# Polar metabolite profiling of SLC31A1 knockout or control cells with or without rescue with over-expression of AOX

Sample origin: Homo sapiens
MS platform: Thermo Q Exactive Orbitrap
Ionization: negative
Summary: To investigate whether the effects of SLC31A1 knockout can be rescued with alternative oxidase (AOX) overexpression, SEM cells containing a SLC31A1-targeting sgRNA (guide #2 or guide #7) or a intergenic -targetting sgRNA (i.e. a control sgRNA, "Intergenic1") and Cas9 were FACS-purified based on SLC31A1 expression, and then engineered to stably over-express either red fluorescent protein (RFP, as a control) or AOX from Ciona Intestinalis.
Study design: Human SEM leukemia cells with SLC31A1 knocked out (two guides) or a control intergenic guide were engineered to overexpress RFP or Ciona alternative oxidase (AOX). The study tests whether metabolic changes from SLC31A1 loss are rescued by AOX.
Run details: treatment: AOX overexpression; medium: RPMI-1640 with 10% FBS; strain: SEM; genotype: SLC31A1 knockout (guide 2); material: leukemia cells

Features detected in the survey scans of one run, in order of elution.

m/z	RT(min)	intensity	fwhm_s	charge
405.048	7.14	7.5e4	4	-
395.020	7.16	9.6e4	19	-
287.058	7.16	3.8e5	27	-
183.030	7.16	2.9e5	49	-
159.030	7.16	2.5e5	63	-
104.991	7.16	1.2e5	12	-
535.111	7.16	9.3e4	12	-
122.007	7.16	9.3e4	30	-
112.012	7.16	9.3e4	18	-
283.046	7.16	7.0e4	15	-
545.114	7.18	7.4e4	16	-
487.094	7.19	3.4e5	21	-
261.076	7.19	2.3e5	12	-
187.098	7.19	2.0e5	24	-
216.015	7.19	1.9e5	40	-
237.125	7.19	1.7e5	13	-
164.028	7.19	1.2e5	16	-
152.035	7.19	1.1e5	38	-
471.100	7.19	1.1e5	27	-
337.042	7.19	1.1e5	40	-
261.085	7.21	7.5e4	31	-
297.047	7.21	2.9e5	19	1
352.016	7.21	1.4e5	50	-
244.055	7.21	1.1e5	21	-
109.029	7.21	1.0e5	28	-
200.986	7.21	7.5e4	10	-
260.054	7.23	1.3e5	24	-
303.036	7.24	1.6e6	46	-
531.117	7.24	6.9e5	21	1
141.019	7.24	6.8e5	52	-
153.019	7.24	6.6e5	30	-
393.068	7.24	1.5e5	40	-
213.041	7.24	1.4e5	37	-
181.014	7.24	1.0e5	13	-
280.983	7.24	7.5e4	12	-
405.048	7.26	7.0e4	13	-
375.075	7.26	1.3e6	19	1
180.067	7.26	1.1e6	15	1
218.036	7.26	9.9e5	18	-
187.025	7.26	5.4e5	45	-
374.079	7.26	4.1e5	18	-
425.058	7.26	1.9e5	19	-
301.069	7.26	1.9e5	22	1
306.036	7.26	1.8e5	20	-
530.120	7.26	1.8e5	25	-
458.903	7.26	1.5e5	13	-
253.002	7.26	1.2e5	4	-
197.996	7.26	1.2e5	9	-
131.017	7.26	8.8e4	6	-
488.097	7.26	7.6e4	19	1
478.094	7.26	7.0e4	10	-
345.083	7.28	3.5e5	34	-
503.086	7.28	7.1e4	24	-
190.094	7.29	1.5e6	15	-
259.977	7.29	5.7e5	6	-
394.939	7.29	1.8e5	9	-
199.171	7.29	1.5e5	51	-
256.237	7.29	1.2e5	54	-
303.975	7.29	1.2e5	4	-
170.046	7.29	1.1e5	43	-
182.046	7.29	8.2e4	18	-
156.996	7.29	8.1e4	18	-
206.031	7.31	1.4e6	30	-
476.086	7.31	3.1e5	24	-
401.057	7.31	2.8e5	26	1
406.044	7.31	2.2e5	27	-
154.003	7.31	1.6e5	7	-
279.036	7.31	1.3e5	15	-
449.057	7.31	1.2e5	8	-
105.048	7.31	1.1e5	15	-
129.092	7.31	1.0e5	30	-
330.047	7.31	9.4e4	30	-
468.100	7.31	7.7e4	24	-
139.040	7.31	7.6e4	6	-
347.026	7.31	7.1e4	25	-
136.994	7.31	7.0e4	6	-
398.058	7.33	1.2e5	26	-
157.014	7.34	1.5e5	22	-
201.982	7.34	1.3e5	48	-
151.994	7.34	1.2e5	15	-
784.155	7.34	1.1e5	9	-
139.051	7.34	1.1e5	22	-
84.009	7.34	9.7e4	7	-
167.035	7.34	9.2e4	15	-
382.984	7.34	8.4e4	31	-
112.040	7.34	7.5e4	24	-
168.030	7.34	7.3e4	6	-
394.912	7.36	7.3e4	6	-
395.008	7.36	6.7e4	6	-
257.031	7.36	1.5e6	21	1
149.046	7.36	7.2e5	25	-
475.091	7.36	1.1e5	18	-
164.989	7.39	5.7e5	40	-
320.044	7.39	2.2e5	21	-
575.108	7.39	1.8e5	18	1
153.990	7.39	1.5e5	6	-
96.977	7.39	1.4e5	32	-
593.119	7.39	1.3e5	21	-
139.005	7.39	1.1e5	15	-
275.002	7.39	9.4e4	26	-
233.067	7.39	9.2e4	21	-
154.996	7.39	9.1e4	9	-
251.041	7.39	8.8e4	23	-
225.004	7.39	8.3e4	13	-
94.030	7.39	7.8e4	6	-
87.009	7.41	9.8e5	61	-
130.051	7.41	1.6e5	46	-
168.013	7.41	1.0e5	35	-
185.082	7.41	9.5e4	15	-
279.073	7.41	9.2e4	39	-
162.041	7.44	8.1e5	45	-
474.087	7.44	1.5e5	22	-
121.041	7.44	1.3e5	39	-
174.041	7.44	9.0e4	21	-
460.091	7.44	7.9e4	9	-
505.104	7.44	6.7e4	32	-
259.046	7.46	7.5e5	45	-
479.085	7.46	3.1e5	28	-
229.036	7.46	3.1e5	21	-
135.056	7.46	2.3e5	63	-
219.176	7.46	2.1e5	48	-
366.997	7.46	1.9e5	24	-
325.998	7.46	1.9e5	18	-
419.064	7.46	1.4e5	23	-
347.062	7.46	1.3e5	20	-
523.075	7.46	1.1e5	20	-
437.075	7.46	1.1e5	27	-
404.044	7.46	8.8e4	20	-
505.065	7.46	8.8e4	20	-
407.065	7.46	8.4e4	5	-
254.015	7.46	7.8e4	14	-
263.058	7.46	7.6e4	6	-
431.065	7.46	7.4e4	15	-
136.994	7.46	7.4e4	20	-
364.056	7.48	1.0e5	12	-
382.064	7.49	2.7e5	22	-
95.980	7.49	2.2e5	40	-
171.103	7.49	1.6e5	51	-
301.057	7.49	1.6e5	21	-
364.053	7.49	1.4e5	26	-
241.036	7.49	1.1e5	21	-
151.996	7.49	1.1e5	14	-
304.048	7.49	1.1e5	28	-
251.998	7.49	8.7e4	18	-
403.061	7.51	2.7e5	17	-
76.970	7.51	3.9e5	39	-
218.031	7.51	3.0e5	43	-
96.009	7.51	1.6e5	48	-
118.015	7.51	1.5e5	37	-
270.946	7.51	9.9e4	12	-
211.025	7.51	9.0e4	12	-
124.040	7.51	8.3e4	15	-
185.112	7.51	8.2e4	11	-
131.018	7.54	3.7e5	14	-
102.020	7.54	3.4e5	72	-
110.025	7.54	2.7e5	58	-
262.057	7.54	1.8e5	21	-
129.056	7.54	1.3e5	39	-
571.077	7.54	1.2e5	12	1
272.944	7.54	1.1e5	12	-
202.044	7.54	1.0e5	17	-
125.995	7.54	7.0e4	6	-
80.965	7.56	1.0e6	30	-
165.020	7.56	3.8e5	49	-
130.022	7.56	2.7e5	8	-
98.025	7.56	2.3e5	63	-
381.079	7.56	1.7e5	15	-
93.035	7.56	1.6e5	43	-
135.945	7.56	9.5e4	29	-
277.145	7.56	9.3e4	24	-
200.986	7.56	7.9e4	17	-
433.063	7.56	7.4e4	6	-
112.012	7.56	7.2e4	8	-
189.052	7.59	2.4e5	32	-
166.054	7.59	1.7e5	43	-
390.049	7.59	1.5e5	21	-
153.990	7.59	1.5e5	9	-
272.089	7.59	1.4e5	26	-
345.028	7.59	1.3e5	14	-
433.080	7.61	1.2e6	15	1
378.049	7.61	3.3e5	14	-
432.084	7.61	3.0e5	15	-
495.080	7.61	2.3e5	14	-
380.052	7.61	1.9e5	15	-
375.057	7.61	1.6e5	27	-
361.058	7.61	1.6e5	16	-
465.070	7.61	9.0e4	15	-
91.022	7.61	3.7e5	45	-
234.062	7.61	1.8e5	13	-
380.065	7.61	1.7e5	11	-
349.059	7.61	1.2e5	24	-
197.977	7.61	1.1e5	8	-
142.051	7.61	1.1e5	29	-
153.031	7.61	1.1e5	6	-
364.078	7.61	1.0e5	3	-
164.057	7.61	9.8e4	9	-
132.019	7.61	9.5e4	11	-
321.065	7.61	8.7e4	15	-
135.986	7.61	7.8e4	12	-
297.883	7.61	6.9e4	5	-
